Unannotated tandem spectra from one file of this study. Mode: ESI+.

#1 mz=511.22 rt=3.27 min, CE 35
(256.31, 554);(282.21, 719);(283.22, 205);(299.26, 324);(300.07, 579);(310.25, 425);(327.19, 283);(327.96, 390);(384.11, 195);(391.16, 252);(447.02, 347);(448.08, 383);(452.21, 210);(455.27, 272);(465.73, 214);(470.17, 239);(482.53, 207);(492.42, 753);(493.31, 999);(496.05, 200);(502.10, 456);(511.07, 439)

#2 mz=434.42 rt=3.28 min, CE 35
(166.81, 95);(297.02, 797);(310.45, 95);(312.34, 121);(314.37, 181);(320.72, 84);(321.98, 78);(345.88, 82);(352.52, 113);(370.48, 132);(371.15, 139);(376.90, 100);(388.65, 999);(390.09, 126);(392.72, 136);(393.38, 86);(410.78, 292);(413.94, 79);(416.21, 406);(417.38, 423);(425.07, 201);(434.11, 312)

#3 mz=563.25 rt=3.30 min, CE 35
(281.19, 49);(298.31, 30);(298.96, 39);(308.26, 128);(309.31, 25);(322.97, 25);(325.02, 24);(331.31, 21);(333.20, 88);(334.74, 44);(335.39, 452);(350.88, 63);(352.07, 108);(352.93, 999);(401.23, 27);(418.48, 22);(475.28, 34);(519.40, 22);(544.66, 63);(545.48, 167);(546.63, 30)

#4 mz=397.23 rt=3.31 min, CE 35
(168.86, 523);(182.90, 757);(196.94, 471);(271.20, 764);(303.01, 376);(308.43, 343);(322.18, 292);(326.28, 342);(327.09, 347);(332.36, 300);(333.26, 835);(336.16, 417);(337.25, 845);(350.78, 590);(353.08, 530);(354.27, 682);(355.14, 861);(356.17, 999);(368.82, 921);(379.20, 794);(386.81, 338);(396.95, 701)

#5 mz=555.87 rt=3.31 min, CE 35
(283.32, 81);(299.20, 136);(311.30, 88);(312.97, 134);(340.34, 550);(341.39, 810);(354.60, 99);(370.90, 95);(371.99, 241);(473.25, 83);(484.31, 75);(491.09, 71);(496.04, 94);(511.21, 74);(514.01, 139);(531.59, 116);(537.17, 999);(538.41, 349);(546.05, 85);(546.70, 79);(554.11, 89);(555.87, 274)

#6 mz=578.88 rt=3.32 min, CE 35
(296.20, 102);(322.12, 279);(323.37, 162);(335.30, 211);(336.24, 438);(339.73, 116);(350.60, 235);(351.34, 393);(352.42, 163);(353.08, 454);(354.02, 999);(355.19, 126);(368.23, 132);(369.07, 544);(450.63, 125);(537.41, 129);(560.57, 295);(561.30, 397);(562.15, 129);(563.10, 117);(569.31, 105);(578.96, 307)

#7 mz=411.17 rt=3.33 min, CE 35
(256.09, 399);(282.60, 453);(291.36, 437);(327.16, 302);(336.27, 310);(351.13, 971);(356.07, 452);(368.30, 360);(369.05, 819);(370.15, 383);(386.91, 810);(387.96, 453);(392.30, 336);(393.21, 787);(394.25, 751);(395.03, 504);(399.96, 327);(402.08, 331);(404.70, 717);(405.83, 365);(406.93, 373);(411.10, 999)

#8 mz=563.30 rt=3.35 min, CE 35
(280.50, 26);(281.20, 49);(282.29, 26);(298.71, 67);(299.84, 24);(307.14, 42);(308.12, 138);(324.02, 24);(325.04, 29);(333.16, 67);(335.21, 451);(337.95, 22);(341.20, 23);(350.84, 76);(352.27, 195);(352.98, 999);(401.04, 38);(475.15, 56);(545.27, 189);(546.31, 67);(553.76, 38);(563.11, 56)

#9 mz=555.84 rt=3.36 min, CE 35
(283.24, 80);(312.19, 79);(313.10, 128);(327.21, 79);(340.32, 376);(341.33, 830);(372.03, 266);(427.60, 88);(474.96, 96);(485.75, 86);(491.21, 100);(492.60, 85);(495.97, 156);(497.11, 99);(499.35, 109);(514.15, 205);(531.76, 134);(537.20, 999);(538.26, 265);(539.11, 100);(545.88, 194);(553.85, 88)

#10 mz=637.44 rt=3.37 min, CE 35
(525.23, 999);(581.25, 107);(618.52, 89);(619.46, 57)

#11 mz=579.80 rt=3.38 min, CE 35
(282.14, 184);(296.22, 197);(298.07, 191);(310.21, 729);(323.23, 142);(324.24, 206);(327.96, 186);(337.33, 163);(341.12, 215);(351.17, 752);(352.23, 236);(354.24, 304);(355.06, 349);(368.84, 999);(369.88, 166);(453.15, 243);(538.38, 691);(555.88, 177);(561.34, 793);(562.40, 587);(563.14, 753);(579.95, 383)

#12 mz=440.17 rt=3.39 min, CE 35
(283.17, 999);(295.26, 231);(296.28, 196);(300.05, 154);(310.23, 188);(313.14, 213);(314.05, 205);(327.24, 248);(367.09, 147);(381.26, 167);(384.22, 578);(385.14, 222);(396.20, 138);(399.12, 367);(416.65, 580);(422.16, 599);(423.39, 156);(424.19, 204);(425.19, 349);(430.72, 194);(434.25, 220);(440.18, 393)
